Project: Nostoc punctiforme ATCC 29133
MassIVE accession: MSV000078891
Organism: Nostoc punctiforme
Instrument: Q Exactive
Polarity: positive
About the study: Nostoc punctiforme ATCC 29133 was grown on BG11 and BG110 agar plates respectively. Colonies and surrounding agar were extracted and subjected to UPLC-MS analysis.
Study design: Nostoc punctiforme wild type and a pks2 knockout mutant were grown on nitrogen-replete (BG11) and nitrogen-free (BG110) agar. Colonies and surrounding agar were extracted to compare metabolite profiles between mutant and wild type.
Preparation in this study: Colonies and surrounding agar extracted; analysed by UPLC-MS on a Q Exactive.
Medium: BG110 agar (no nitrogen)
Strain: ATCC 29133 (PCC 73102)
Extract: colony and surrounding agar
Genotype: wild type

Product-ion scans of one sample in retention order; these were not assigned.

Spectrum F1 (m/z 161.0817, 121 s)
139.982	311
137.970	148
135.945	188
132.967	252
128.951	310
121.016	103
119.960	326
117.980	170
116.972	147
116.952	95
114.956	360
101.950	999
84.960	211
55.935	291

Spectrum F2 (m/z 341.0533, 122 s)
303.020	195
295.890	47
286.007	81
285.009	415
268.978	132
267.896	82
235.870	51
209.890	52
114.073	50
91.058	999
84.960	72
73.047	95
69.070	48
57.071	65

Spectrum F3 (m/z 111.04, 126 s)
98.007	45
97.010	82
96.010	181
88.024	159
88.004	73
87.004	999
79.018	160
56.966	142

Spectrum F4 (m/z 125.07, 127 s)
125.071	477
102.970	138
84.960	999
83.061	41
81.070	60
79.055	48
79.018	49
56.965	66

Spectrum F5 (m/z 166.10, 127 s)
166.097	86
143.996	72
141.978	50
125.986	59
124.087	170
120.981	42
102.970	154
84.960	999

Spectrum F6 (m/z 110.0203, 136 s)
97.010	75
96.010	172
88.023	253
88.005	65
87.004	999
86.007	51
79.018	248
56.965	205

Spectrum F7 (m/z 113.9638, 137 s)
91.058	147
80.035	197
73.047	58
72.938	65
72.028	135
71.030	999
69.070	60

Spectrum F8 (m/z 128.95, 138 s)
123.014	281
120.032	108
119.036	85
118.035	539
110.009	122
107.001	163
106.004	142
105.003	925
102.022	184
101.025	147
100.025	999
86.993	370
82.014	190
68.983	147

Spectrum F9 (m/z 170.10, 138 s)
163.020	50
148.027	57
147.032	47
146.029	282
145.009	78
130.016	196
129.020	175
128.019	999
118.035	47
110.009	167
100.025	94
88.953	44
84.960	50

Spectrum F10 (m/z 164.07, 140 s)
145.009	44
141.051	43
139.982	112
123.040	61
119.036	67
118.035	443
101.025	125
100.025	999
84.960	162
82.014	268

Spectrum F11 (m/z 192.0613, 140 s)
147.031	44
146.029	249
130.016	41
129.020	155
128.019	999
118.035	54
110.009	135
105.003	42
100.025	128

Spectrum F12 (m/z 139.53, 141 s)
128.019	122
118.035	229
100.025	999
82.014	555
56.966	86

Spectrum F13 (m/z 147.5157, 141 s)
130.016	255
129.020	206
128.019	999
118.035	76
112.006	50
110.009	204
105.003	110
102.022	47
100.025	217
88.953	121
86.993	118
84.960	188
82.014	96
68.983	72

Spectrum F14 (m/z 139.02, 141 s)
130.017	128
129.020	133
128.019	944
118.035	343
116.966	182
110.009	166
105.003	94
100.025	999
86.993	99
84.960	185
82.014	377
68.983	78
68.953	83
56.966	758

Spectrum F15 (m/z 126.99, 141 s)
118.035	105
110.009	318
105.003	187
102.970	42
100.025	652
86.993	461
84.960	999
82.014	614
68.983	652
56.965	47

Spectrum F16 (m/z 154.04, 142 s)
148.027	118
147.031	65
130.017	999
129.020	433
128.019	134
112.006	329
111.010	121
102.022	310
101.025	136
88.991	111
84.012	244
83.015	98
70.980	141
69.983	66

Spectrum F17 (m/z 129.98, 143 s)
128.019	999
110.009	366
105.004	245
102.022	239
101.025	174
100.025	760
88.991	191
87.994	169
86.993	632
84.012	223
82.014	737
70.980	266
69.983	172
68.983	806

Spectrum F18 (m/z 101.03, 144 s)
88.024	399
82.014	122
79.018	522
70.013	83
56.966	999

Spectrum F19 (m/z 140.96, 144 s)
128.019	94
118.035	230
101.025	133
100.025	999
83.015	73
82.014	557
56.966	48

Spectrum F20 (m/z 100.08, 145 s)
88.024	366
82.014	263
79.018	498
70.013	93
58.029	45
56.966	999

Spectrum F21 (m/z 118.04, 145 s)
101.025	129
100.025	999
82.014	263
68.953	78
58.998	53
56.966	94

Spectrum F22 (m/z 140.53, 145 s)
128.019	150
118.035	225
110.009	43
101.025	127
100.025	999
83.015	75
82.014	563
56.966	59

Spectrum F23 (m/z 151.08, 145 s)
146.030	92
130.016	76
129.020	158
128.019	999
111.010	56
110.009	372
105.003	41
100.025	250
86.993	114
82.014	267
68.983	154

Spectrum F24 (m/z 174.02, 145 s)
151.009	40
147.031	54
146.029	344
130.016	74
129.020	158
128.019	999
118.035	46
110.009	88
105.003	47
102.970	50
100.025	68
92.950	48
84.960	224

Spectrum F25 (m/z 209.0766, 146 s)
204.071	67
187.062	50
186.061	260
176.076	88
163.020	198
162.007	41
158.066	73
146.029	57
145.009	170
143.997	195
125.986	85
120.981	151
102.970	268
84.960	999

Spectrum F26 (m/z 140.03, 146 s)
128.019	159
118.035	233
100.025	999
82.014	558
56.965	78

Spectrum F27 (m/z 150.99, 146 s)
146.029	103
129.020	153
128.019	999
111.010	46
110.009	370
100.025	259
86.993	112
82.014	271
68.983	162

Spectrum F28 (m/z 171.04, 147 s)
148.027	62
147.032	49
146.029	161
130.016	373
129.020	301
128.019	999
112.006	103
111.010	75
110.009	265
100.025	101
88.953	100
86.993	43
84.960	149
82.014	65

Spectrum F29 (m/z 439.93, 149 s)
406.931	116
390.918	233
389.921	492
388.920	999
372.944	80
371.910	79
370.909	171
302.935	75
276.938	76
275.941	165
274.940	617
258.963	72
256.930	213
234.960	95

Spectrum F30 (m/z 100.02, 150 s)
88.024	373
82.014	161
79.018	486
70.013	65
56.966	999

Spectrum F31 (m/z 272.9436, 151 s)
250.938	142
232.927	214
222.943	47
214.917	88
204.933	105
186.922	84
158.927	53
90.977	999
84.960	85

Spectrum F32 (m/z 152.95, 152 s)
146.029	111
130.016	307
129.020	283
128.019	999
112.006	108
111.010	73
110.009	331
102.022	90
100.025	307
86.993	144
84.012	82
82.014	281
70.980	67
68.983	187

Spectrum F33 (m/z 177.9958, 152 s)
151.035	41
149.012	72
146.029	158
143.996	56
131.001	42
130.017	68
128.019	762
125.986	91
110.009	141
102.970	80
100.025	42
90.977	45
84.960	999
64.016	338

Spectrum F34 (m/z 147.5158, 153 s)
130.086	59
130.016	250
129.020	196
128.019	999
118.035	82
110.009	188
105.003	108
100.025	192
88.953	172
86.993	106
84.960	378
84.081	103
82.014	78
68.983	57

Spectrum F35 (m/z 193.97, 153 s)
148.027	84
147.030	68
146.029	240
130.016	335
129.020	288
128.019	999
112.006	47
110.009	143
100.024	87

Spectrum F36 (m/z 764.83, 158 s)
726.691	86
658.701	82
556.807	153
494.775	147
488.818	149
424.834	96
354.841	80
300.894	81
288.921	999
226.951	169
220.934	369
158.964	293
122.925	103
106.951	102

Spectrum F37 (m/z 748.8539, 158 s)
368.880	51
340.797	40
338.798	54
322.825	71
300.894	113
272.943	111
232.908	50
226.951	168
204.956	68
158.964	498
106.951	143
90.977	999

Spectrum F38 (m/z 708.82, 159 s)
368.820	49
300.894	547
232.907	999
164.920	250
90.977	100

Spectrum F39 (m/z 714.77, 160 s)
396.829	43
374.838	381
328.842	50
306.851	999
158.964	44
90.977	146

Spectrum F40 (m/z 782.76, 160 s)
442.824	98
396.829	85
374.838	639
328.842	45
306.851	999
158.964	71
90.977	216

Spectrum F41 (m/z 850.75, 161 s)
464.816	73
442.825	273
396.830	230
374.838	999
328.842	83
306.851	917
158.964	119
90.977	300

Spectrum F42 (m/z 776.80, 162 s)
368.882	102
322.886	173
300.894	838
254.899	150
232.907	999
164.920	172
158.964	52
90.977	133

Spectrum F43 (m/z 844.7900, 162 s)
368.882	180
322.886	212
300.894	999
254.898	109
232.907	797
226.951	45
164.920	116
158.964	62
90.977	140

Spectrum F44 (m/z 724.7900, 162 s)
338.860	141
322.886	109
316.868	324
300.895	205
270.873	205
254.899	116
248.881	999
232.908	312
180.894	449
164.920	74
158.963	59
122.925	68
106.951	91
90.977	160

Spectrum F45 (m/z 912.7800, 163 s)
368.882	303
322.886	275
300.894	999
254.898	99
242.925	144
232.909	493
226.951	199
216.922	67
174.938	61
164.920	82
158.964	147
106.951	120
96.922	103
90.977	198

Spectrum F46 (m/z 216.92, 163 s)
90.977	358
82.945	112
80.948	999

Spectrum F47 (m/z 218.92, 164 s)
90.977	607
82.945	906
80.948	999

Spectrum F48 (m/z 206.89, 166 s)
164.919	105
90.977	63
82.945	122
80.948	999

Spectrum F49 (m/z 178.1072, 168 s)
178.107	744
160.096	318
142.086	52
119.090	60
118.086	999
100.076	50
88.076	55

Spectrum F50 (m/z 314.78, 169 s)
226.058	45
225.043	83
207.023	46
198.862	52
196.866	144
184.046	172
164.930	145
140.903	40
138.906	80
112.896	121
82.945	311
80.948	999

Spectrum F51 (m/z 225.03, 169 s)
225.033	77
208.027	75
207.024	999
189.013	176
164.919	183
161.018	176
143.008	61
135.003	713
131.008	98
118.972	127
116.992	410
104.992	874
88.998	73
62.982	367

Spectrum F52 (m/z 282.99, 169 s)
225.034	494
208.027	65
207.023	999
189.013	47
164.920	360
135.003	145
104.993	49

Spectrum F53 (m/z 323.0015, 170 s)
225.034	109
220.956	64
208.026	48
207.023	480
204.056	66
203.052	821
161.018	46
142.938	999
135.003	170
116.992	67
104.992	99

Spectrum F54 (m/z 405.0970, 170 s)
365.104	68
225.034	339
208.027	68
207.024	999
189.013	83
161.018	62
135.003	262
116.992	82
104.992	144
62.982	55

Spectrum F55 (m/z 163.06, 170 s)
118.032	143
117.055	548
100.048	51
99.044	999
87.044	49
83.049	102
81.034	118
73.029	113
71.050	111
70.037	42
69.034	787

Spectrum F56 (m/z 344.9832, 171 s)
207.024	132
164.930	224
164.920	999
135.003	48

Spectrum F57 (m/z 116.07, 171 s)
116.071	347
99.044	107
98.984	177
98.072	67
81.034	45
73.029	191
71.050	94
70.066	992
69.034	999

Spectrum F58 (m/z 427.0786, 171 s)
265.026	271
247.016	245
229.005	106
225.034	432
208.027	73
207.024	999
189.013	71
164.920	47
161.018	118
135.003	235
116.992	64
104.993	115
62.982	46
60.056	51

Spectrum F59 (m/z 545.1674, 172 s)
366.108	160
365.104	999
203.052	109
164.930	49
164.920	170

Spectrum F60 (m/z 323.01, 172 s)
225.034	170
207.023	345
204.056	86
203.052	999
142.938	998
135.003	85
